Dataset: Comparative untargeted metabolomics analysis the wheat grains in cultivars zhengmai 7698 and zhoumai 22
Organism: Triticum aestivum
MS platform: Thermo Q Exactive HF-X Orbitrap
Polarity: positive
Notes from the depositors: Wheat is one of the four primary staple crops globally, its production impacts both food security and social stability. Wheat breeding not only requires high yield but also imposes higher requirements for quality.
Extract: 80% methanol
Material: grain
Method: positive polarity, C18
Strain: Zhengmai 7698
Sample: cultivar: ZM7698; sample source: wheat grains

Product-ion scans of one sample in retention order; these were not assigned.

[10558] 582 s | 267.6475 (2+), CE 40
vs (> 60 %): 129.5245; 148.5322; 157.5376; 184.0735; 267.6471 | s (25–60 %): 104.1074; 112.9913; 138.5296; 258.6418 | m (5–25 %): 56.9655; 57.0707; 71.0860; 86.0970; 120.5195; 124.9999; 131.0014; 136.5321; 136.9306; 164.5453; 169.0454; 180.9578; 198.9682; 210.9679; 240.0997; 276.6526; 296.0559; 300.9526; 313.2061

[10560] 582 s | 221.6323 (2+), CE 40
vs (> 60 %): 90.9771 | s (25–60 %): 58.0659 | m (5–25 %): 81.0703; 95.0859; 96.0814; 138.0915; 300.9700 | w (≤ 5 %): 62.5067; 67.0547; 109.1010; 148.0756; 160.0756; 162.1277

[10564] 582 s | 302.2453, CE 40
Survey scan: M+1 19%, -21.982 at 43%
vs (> 60 %): 302.2456 | w (≤ 5 %): 58.0072

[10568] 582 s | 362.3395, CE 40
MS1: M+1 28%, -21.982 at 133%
vs (> 60 %): 90.9771; 362.3397 | s (25–60 %): 158.9642; 226.9516

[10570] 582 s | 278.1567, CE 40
vs (> 60 %): 214.5235 | m (5–25 %): 60.5504; 62.4090; 62.4120; 63.3993; 86.8982; 87.6824; 152.5778; 160.0202; 242.3977

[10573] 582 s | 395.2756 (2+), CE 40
vs (> 60 %): 157.5376; 267.6472 | s (25–60 %): 129.5244; 148.5321; 184.0733; 276.6523; 395.2740 | m (5–25 %): 56.9656; 57.0706; 86.0970; 104.1073; 112.9914; 120.5192; 131.0018; 138.5297; 158.0400; 164.5457; 166.5429; 210.9688; 214.7223; 240.0992; 258.6418; 268.1489; 277.1542; 283.6607; 312.2210; 313.2034; 478.3305

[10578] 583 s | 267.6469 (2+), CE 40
vs (> 60 %): 129.5245; 148.5322; 157.5376; 267.6473 | s (25–60 %): 104.1074; 138.5298; 184.0734; 214.0332 | m (5–25 %): 56.9656; 57.0707; 71.0861; 86.0970; 112.9912; 120.5194; 124.9997; 131.0016; 136.0616; 136.9312; 164.5455; 166.5428; 180.9576; 210.9680; 228.9780; 240.0996; 258.6421; 276.6527; 300.9577; 313.2061

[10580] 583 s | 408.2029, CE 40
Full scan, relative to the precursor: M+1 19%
vs (> 60 %): 278.2455 | s (25–60 %): 213.8130 | m (5–25 %): 90.9772; 152.9471; 170.9585; 279.2487 | w (≤ 5 %): 86.0966; 104.1066; 158.9646; 195.1224; 226.9521; 272.9455; 300.9402; 300.9821

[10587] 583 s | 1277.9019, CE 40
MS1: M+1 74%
vs (> 60 %): 184.0734 | s (25–60 %): 782.5686 | m (5–25 %): 104.1073; 125.0000; 496.3392; 1277.9008 | w (≤ 5 %): 98.9846; 783.5765

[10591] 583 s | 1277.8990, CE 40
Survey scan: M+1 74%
vs (> 60 %): 184.0733 | s (25–60 %): 782.5681 | m (5–25 %): 104.1073; 124.9999; 496.3396; 1277.9020 | w (≤ 5 %): 98.9846; 300.9746; 783.5673

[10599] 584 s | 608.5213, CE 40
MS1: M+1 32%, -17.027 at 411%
vs (> 60 %): 300.9684; 353.2669 | m (5–25 %): 64.9780; 226.9538; 278.2432; 336.9259; 437.2025; 459.9792; 603.4142

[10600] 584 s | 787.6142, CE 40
vs (> 60 %): 184.0734 | m (5–25 %): 86.0969; 125.0000; 185.0770; 186.0779 | w (≤ 5 %): 60.0815; 87.1003; 98.9846; 104.1075

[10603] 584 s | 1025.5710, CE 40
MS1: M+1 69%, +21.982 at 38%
vs (> 60 %): 319.1934; 337.2069; 717.3343 | s (25–60 %): 98.9758; 158.9969; 300.9436; 300.9868; 321.0502; 710.3013; 979.5732 | m (5–25 %): 110.9759; 112.9911; 131.0016; 149.0125; 159.8221; 170.9951; 275.0443; 293.0550; 361.2030; 523.2578; 699.3249; 770.0980; 805.1030; 927.2895

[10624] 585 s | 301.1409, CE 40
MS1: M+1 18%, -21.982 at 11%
vs (> 60 %): 301.1407 | w (≤ 5 %): 245.0786

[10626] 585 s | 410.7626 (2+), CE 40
vs (> 60 %): 319.1945; 337.2050; 502.3292 | s (25–60 %): 86.0970 | m (5–25 %): 67.0549; 71.0736; 81.0704; 95.0860; 125.0001; 163.0156; 184.0735; 317.1784; 320.1977; 321.2106; 338.2077; 339.2202; 351.2197; 364.2523; 503.3326; 504.3430 | w (≤ 5 %): 83.0860; 109.1013; 180.9575; 198.9682; 215.3997; 215.4265; 270.6415; 360.2227

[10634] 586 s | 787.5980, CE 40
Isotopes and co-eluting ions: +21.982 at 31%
vs (> 60 %): 184.0733 | m (5–25 %): 86.0969; 125.0000; 185.0770; 186.0779 | w (≤ 5 %): 60.0816; 71.0737; 87.1003; 98.9845; 127.0046; 787.5983

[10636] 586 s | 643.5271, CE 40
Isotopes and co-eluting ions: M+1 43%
vs (> 60 %): 643.5269 | m (5–25 %): 286.9903 | w (≤ 5 %): 86.0761; 92.9923; 124.9370; 132.9958; 184.0736; 216.8073; 216.8328; 282.1446; 300.9480; 300.9801; 305.0021; 336.2477

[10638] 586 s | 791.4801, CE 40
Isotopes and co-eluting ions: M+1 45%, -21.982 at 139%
vs (> 60 %): 198.9744 | s (25–60 %): 184.0735; 791.4790 | m (5–25 %): 86.0970; 124.9377; 124.9997; 176.9920; 185.0770; 214.0693; 214.0952; 216.9840; 300.9711; 461.2008 | w (≤ 5 %): 142.9477; 301.2112; 437.2021

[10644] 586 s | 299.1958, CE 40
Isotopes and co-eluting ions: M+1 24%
vs (> 60 %): 299.1958 | w (≤ 5 %): 57.0707; 81.0704; 184.0735; 268.9798; 282.2782; 282.9937; 285.0292

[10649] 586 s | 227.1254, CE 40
vs (> 60 %): 90.9770 | m (5–25 %): 158.9642

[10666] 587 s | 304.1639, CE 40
vs (> 60 %): 300.9520

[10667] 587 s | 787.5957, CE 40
vs (> 60 %): 184.0733 | m (5–25 %): 86.0969; 124.9999; 185.0770; 186.0779 | w (≤ 5 %): 60.0815; 71.0735; 87.1001; 98.9845; 127.0045; 787.6004

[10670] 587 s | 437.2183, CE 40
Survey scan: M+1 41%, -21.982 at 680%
vs (> 60 %): 198.9892; 363.1816 | s (25–60 %): 213.9190; 381.1932 | m (5–25 %): 97.0264; 124.9372; 166.9627; 180.9786; 300.9778; 364.1830; 391.2143; 395.2068 | w (≤ 5 %): 81.0704; 86.0965; 90.9770; 95.0856; 104.1073; 124.9522; 184.0725; 196.9742; 198.9678; 304.2605; 363.1284; 363.2341; 382.1951; 392.2171; 404.2100; 428.7983

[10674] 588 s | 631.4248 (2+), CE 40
vs (> 60 %): 350.2554 | s (25–60 %): 322.2593; 340.2699; 368.2647 | m (5–25 %): 112.0284; 131.0019; 313.2057; 319.1921; 320.2433; 337.2043; 350.7595; 382.2806; 490.2879; 490.7883; 585.5336 | w (≤ 5 %): 95.0849; 149.0108; 231.1410; 300.9410; 300.9846; 302.2332; 304.2480; 338.2525; 350.1612; 350.6649; 354.2813; 386.2699; 491.2844

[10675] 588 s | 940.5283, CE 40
vs (> 60 %): 300.9835; 804.5468 | s (25–60 %): 146.9824; 241.2894; 300.9389; 329.7832; 637.6429; 710.2466; 710.6757 | m (5–25 %): 177.1427; 531.1198

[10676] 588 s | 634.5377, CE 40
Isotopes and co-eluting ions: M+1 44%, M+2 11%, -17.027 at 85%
vs (> 60 %): 353.2659 | s (25–60 %): 304.2610 | m (5–25 %): 300.9579; 353.3152; 354.2733

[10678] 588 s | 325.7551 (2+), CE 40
vs (> 60 %): 325.7552 | s (25–60 %): 57.0707; 131.0017; 149.0122; 206.6406; 313.2051; 338.2368 | m (5–25 %): 55.0550; 56.9656; 62.0608; 67.0549; 69.0706; 71.0862; 81.0704; 83.0861; 85.1018; 95.0860; 97.1017; 112.9912; 169.6220; 207.1417; 282.2792; 295.1949; 320.2261; 331.2156; 336.2211; 412.2732 | w (≤ 5 %): 109.1016

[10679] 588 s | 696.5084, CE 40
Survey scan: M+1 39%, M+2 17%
vs (> 60 %): 313.2049; 415.2365 | s (25–60 %): 295.1944; 331.2155 | m (5–25 %): 56.9656; 327.2206; 338.2362; 366.2313; 369.2307 | w (≤ 5 %): 84.9599; 112.9916; 131.0013; 300.9516; 314.2093; 336.2208; 387.2429; 416.2404; 576.4661

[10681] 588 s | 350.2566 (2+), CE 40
vs (> 60 %): 350.2569 | m (5–25 %): 56.9655; 57.0706; 71.0862; 95.0859; 112.0283; 131.0016; 149.0122; 223.0489; 231.1430; 295.1945; 313.2049; 322.2590; 331.2151; 340.2695; 368.2648; 387.2416 | w (≤ 5 %): 67.0549; 81.0705; 85.1017; 109.1015; 112.9914; 231.6447; 313.2660; 314.2083; 319.1940; 320.2437; 336.2209

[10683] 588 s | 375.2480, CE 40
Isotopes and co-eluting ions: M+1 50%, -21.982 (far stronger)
vs (> 60 %): 301.2115 | s (25–60 %): 137.0185; 375.2475 | m (5–25 %): 104.9926; 302.2149 | w (≤ 5 %): 62.9823; 214.9497; 301.2516; 333.2480
